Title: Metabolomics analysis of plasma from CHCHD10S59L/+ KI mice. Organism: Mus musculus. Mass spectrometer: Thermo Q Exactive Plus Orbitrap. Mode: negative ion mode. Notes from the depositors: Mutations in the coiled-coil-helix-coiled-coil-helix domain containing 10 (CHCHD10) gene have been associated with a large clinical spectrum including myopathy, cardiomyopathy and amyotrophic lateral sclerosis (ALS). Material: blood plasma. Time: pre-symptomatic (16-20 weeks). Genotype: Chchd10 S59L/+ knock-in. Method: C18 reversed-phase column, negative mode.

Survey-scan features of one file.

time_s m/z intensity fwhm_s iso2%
618 441.170 1.3e6 4 -
619 231.124 1.3e6 8 -
620 371.256 3.2e6 3 3
620 333.008 8.3e6 7 4
620 173.118 1.7e6 3 -
621 269.140 3.0e6 4 -
622 293.113 1.2e7 3 -
622 721.353 1.6e6 2 9
622 429.087 1.3e6 4 -
623 225.124 3.9e7 3 -
623 361.100 6.0e6 4 2
623 541.226 5.1e6 3 4
624 428.112 2.2e6 3 34
625 363.019 3.1e6 6 3
627 187.133 3.2e6 3 -
627 200.129 1.3e6 3 -
629 399.250 4.0e6 4 3
630 339.229 1.1e7 3 2
630 407.217 1.5e6 3 7
633 228.160 9.3e6 3 -
634 272.151 1.5e6 4 -
635 99.925 2.5e6 164 -
635 283.155 2.0e6 4 -
635 117.927 1.6e6 99 -
635 369.240 2.4e8 3 3
635 359.211 1.6e7 3 31
635 130.943 1.2e7 6 3
635 323.234 1.0e7 3 3
635 455.186 4.8e6 5 6
635 386.230 1.9e6 4 -
635 437.227 1.7e6 4 -
635 131.943 1.3e6 6 -
636 614.332 2.8e6 7 7
638 339.229 2.9e6 3 3
639 200.129 2.4e6 3 -
641 287.151 2.8e6 3 -
642 143.070 2.7e6 9 -
643 169.086 5.2e6 3 -
643 157.086 1.4e6 3 -
643 168.989 2.7e7 6 -
643 212.979 1.2e7 6 -
643 374.255 2.5e6 8 -
644 173.118 1.3e6 4 -
646 305.099 2.1e6 4 -
646 215.129 4.9e7 3 1
646 237.111 9.5e6 3 1
649 321.044 8.9e6 9 -
650 322.048 1.4e6 9 5
652 199.134 1.3e6 4 -
655 349.003 1.4e6 9 5
655 383.256 3.3e6 5 4
655 227.129 3.1e6 4 -
656 391.213 1.8e6 3 4
656 199.145 2.7e6 3 -
657 297.171 1.6e6 4 -
657 242.176 7.2e7 3 1
657 310.164 8.4e6 3 2
657 378.151 1.8e6 3 -
659 201.022 1.6e7 8 4
659 265.148 5.7e6 62 -
661 211.134 1.2e6 4 -
662 301.166 2.4e6 3 -
662 229.144 1.6e6 4 -
663 345.229 3.2e6 3 3
663 324.218 2.2e6 6 -
665 367.224 1.2e6 3 -
667 223.134 2.6e6 3 -
669 229.144 1.6e7 3 1
669 251.127 3.7e6 3 -
670 301.166 2.6e6 3 -
670 329.234 4.9e6 8 2
671 522.355 1.8e6 3 6
673 397.271 4.2e6 3 4
675 420.251 4.4e6 3 3
675 506.197 1.3e6 4 9
675 374.245 1.6e6 3 -
675 311.187 1.4e6 5 -
677 215.165 4.4e6 3 -
679 307.117 1.3e6 3 -
679 239.129 6.6e6 3 1
679 195.139 1.9e6 3 -
681 315.182 1.3e7 3 -
682 337.164 3.1e6 3 -
682 221.154 4.7e6 3 -
682 293.176 8.3e7 3 2
682 361.164 1.3e7 3 3
682 236.105 7.9e6 3 1
682 429.151 3.6e6 3 3
682 220.146 2.4e6 3 -
682 587.360 1.4e6 2 10
686 224.165 1.9e6 3 -
686 596.322 3.1e6 5 6
687 594.306 2.4e6 6 -
688 341.245 2.4e6 4 -
689 194.082 2.4e6 3 -
689 243.160 1.8e7 3 1
689 265.143 3.6e6 3 -
690 325.203 2.0e6 4 -
692 255.160 2.5e6 3 -
695 453.286 3.6e6 5 5
696 270.208 2.1e6 3 -
696 356.245 1.4e6 16 -
698 329.197 1.9e6 4 3
699 425.303 1.3e6 3 8
705 431.184 6.7e6 3 3
705 425.303 1.6e6 3 5
705 329.197 1.4e6 4 3
707 343.213 2.0e6 5 3
707 257.176 5.8e6 3 1
707 279.158 1.5e6 3 -
708 387.287 3.9e6 4 4
712 358.260 1.4e6 5 -
713 287.223 3.3e6 3 2
713 309.208 1.4e6 4 -
714 578.311 2.1e6 10 -
714 343.213 8.3e6 3 3
714 243.197 3.3e6 3 1
714 365.195 2.0e6 3 3
716 580.327 2.5e6 4 6
717 360.276 1.3e6 3 -
717 358.260 1.8e6 3 -
719 233.155 2.3e6 3 -
720 311.223 5.0e6 4 2
720 379.211 1.4e6 4 4
721 309.208 5.7e6 5 -
721 287.223 4.3e6 3 2
721 357.229 2.0e6 4 3
723 283.192 1.7e6 4 -
725 271.192 4.1e6 3 2
728 277.145 1.4e6 3 -
729 407.281 1.6e6 3 5
730 315.254 2.7e6 3 3
742 315.254 2.3e6 3 3
742 241.181 1.2e6 4 -
742 512.269 4.2e6 6 -
744 285.208 4.5e6 3 2
744 377.270 4.2e6 3 4
744 269.213 1.3e6 7 -
744 307.189 1.2e6 3 -
747 317.212 1.3e6 3 -
748 377.162 1.4e6 28 -
749 415.318 1.5e6 4 5
750 271.228 2.3e6 7 -
750 371.244 3.2e6 3 5
750 310.178 1.7e6 28 -
751 309.175 1.2e7 30 -
751 650.260 2.0e6 7 -
752 516.292 1.5e6 7 -
753 514.285 4.1e7 7 2
753 582.273 5.7e6 7 -
754 295.228 4.7e6 4 2
758 293.213 2.7e6 9 -
758 529.281 1.6e6 3 7
759 236.096 2.2e6 11 6
759 512.269 4.5e6 9 -
759 248.961 3.8e6 117 -
760 243.197 1.4e6 3 -
761 311.223 3.4e6 3 3
763 310.931 1.9e6 114 -
764 299.223 1.4e6 3 -
766 343.228 2.4e6 3 3
766 319.228 1.5e7 3 2
766 387.216 2.8e6 3 4
768 391.286 3.2e6 3 4
772 297.186 1.5e6 3 -
774 295.228 1.8e6 6 -
774 319.228 1.4e6 3 3
775 264.128 2.3e6 8 -
779 242.944 3.3e6 142 -
785 313.239 2.4e6 3 2
786 353.201 6.8e6 27 -
786 538.316 4.3e6 8 -
786 384.936 1.7e6 101 -
786 117.918 1.4e6 5 -
789 564.331 6.9e6 6 6
789 399.276 1.5e6 3 -
789 632.319 1.3e6 6 9
789 269.213 1.3e6 3 -
793 117.918 1.3e6 6 -
794 545.276 2.6e6 4 8
795 378.919 1.9e6 102 -
795 316.948 3.1e6 110 -
796 498.290 2.1e6 7 -
796 117.918 2.2e6 5 -
796 117.927 1.9e6 76 -
796 131.943 1.4e6 18 -
796 186.113 4.0e6 2 -
797 397.227 3.0e6 24 -
798 612.331 4.9e6 6 8
798 656.319 1.5e6 7 -
799 529.281 6.6e6 3 7
800 588.331 1.1e7 7 -
800 564.331 7.1e7 7 6
800 632.319 9.4e6 8 7
800 700.307 2.9e6 9 8
803 540.331 1.5e7 7 -
806 271.228 3.8e6 3 -
808 117.918 1.3e6 3 -
808 498.290 2.4e6 8 4
811 117.918 1.3e6 2 -
814 608.319 1.2e7 13 -
816 540.331 1.2e8 10 5
816 480.310 2.3e6 10 -
816 566.347 1.7e6 9 -
817 530.303 1.4e6 10 -
818 609.322 3.3e6 13 -
819 529.281 2.9e6 7 8
819 676.307 3.2e6 15 -
821 223.181 1.4e6 22 -
822 327.127 1.3e6 4 -
825 117.918 1.3e6 2 -
826 299.259 3.4e6 3 3
827 301.218 1.8e6 3 -
827 117.918 1.6e6 3 -
829 529.281 1.5e6 3 -
830 634.335 4.1e6 9 -
830 566.347 2.7e7 9 6
830 702.322 1.5e6 9 9
830 117.918 1.3e6 1 -
831 117.918 1.4e6 3 -
831 681.297 9.4e6 3 8
834 497.397 2.1e6 3 5
834 583.343 1.4e6 3 14
835 117.918 1.6e6 3 -
840 130.943 3.8e7 4 3
840 132.922 4.5e6 4 -
840 144.922 4.3e6 7 -
840 128.949 1.6e6 4 -
840 353.143 1.5e6 3 -
840 115.919 1.7e8 4 -
840 116.927 2.5e7 36 -
840 116.920 1.9e7 4 -
840 99.925 9.3e6 5 -
840 113.925 8.1e6 4 -
840 117.918 4.9e6 4 -
840 341.143 4.8e6 3 2
840 131.943 4.2e6 4 -
840 311.169 4.1e6 37 -
841 114.933 1.4e6 6 -
841 117.924 1.3e6 5 -
842 117.927 3.0e6 18 -
842 718.248 1.9e6 7 10
842 514.285 1.0e8 8 3
842 582.272 1.2e7 8 -
842 650.260 4.1e6 8 -
843 664.420 2.2e6 5 7
844 554.347 1.6e6 10 7
846 117.918 1.3e6 2 -
848 117.918 1.5e6 1 -
849 327.233 1.2e7 3 3
849 395.221 1.6e6 3 -
851 303.233 1.4e7 3 2
851 371.221 1.8e6 3 3
853 279.233 6.3e6 2 2
853 347.221 1.4e6 2 -
853 379.158 1.8e6 3 2
854 597.359 1.3e6 3 12
854 511.412 1.3e6 2 7
855 131.943 1.3e6 12 -
855 117.918 1.6e6 8 -
860 853.566 1.4e6 7 -
861 852.562 2.9e6 6 -
865 327.291 4.6e6 2 3
865 568.362 4.2e7 9 6
865 117.918 1.3e6 2 -
866 636.350 6.0e6 9 -
866 704.338 2.1e6 13 -
867 255.233 3.2e6 3 2
867 323.221 2.3e6 3 3
868 391.208 1.3e6 3 -
868 355.159 4.5e6 3 2
872 117.918 1.5e6 7 -
874 117.918 1.5e6 1 -
878 381.174 1.3e6 3 -
878 281.249 3.8e6 2 2
882 293.180 9.9e6 24 -
897 437.307 1.4e6 2 5
904 283.265 2.5e6 3 2
905 383.190 2.7e6 3 3
906 653.302 1.5e6 18 11
906 447.135 2.2e6 14 -
907 834.552 3.4e6 6 13
914 832.536 4.1e6 8 -
926 325.185 2.5e6 39 -
929 818.557 2.6e6 6 13
930 564.345 1.5e6 2 13
940 860.567 1.4e6 9 -
943 816.541 1.7e6 11 -
944 457.373 8.5e6 6 4
950 498.290 1.4e6 18 4
960 535.386 2.1e6 52 10
960 337.206 2.0e6 31 -
977 519.391 1.7e6 3 10
982 115.919 1.5e8 3 -
982 130.943 3.4e7 2 3
982 116.920 1.7e7 3 1
982 113.925 7.4e6 3 -
982 117.918 4.4e6 3 -
982 132.922 4.2e6 2 -
982 131.943 3.7e6 2 -
982 485.273 3.5e6 2 -
982 144.922 3.3e6 3 2
982 381.232 3.2e6 2 3
982 337.206 2.2e6 2 21
982 128.949 1.5e6 2 -
982 514.276 1.2e6 2 9
983 486.280 2.4e6 2 6
983 549.402 5.0e6 3 7
983 530.271 4.4e6 2 -
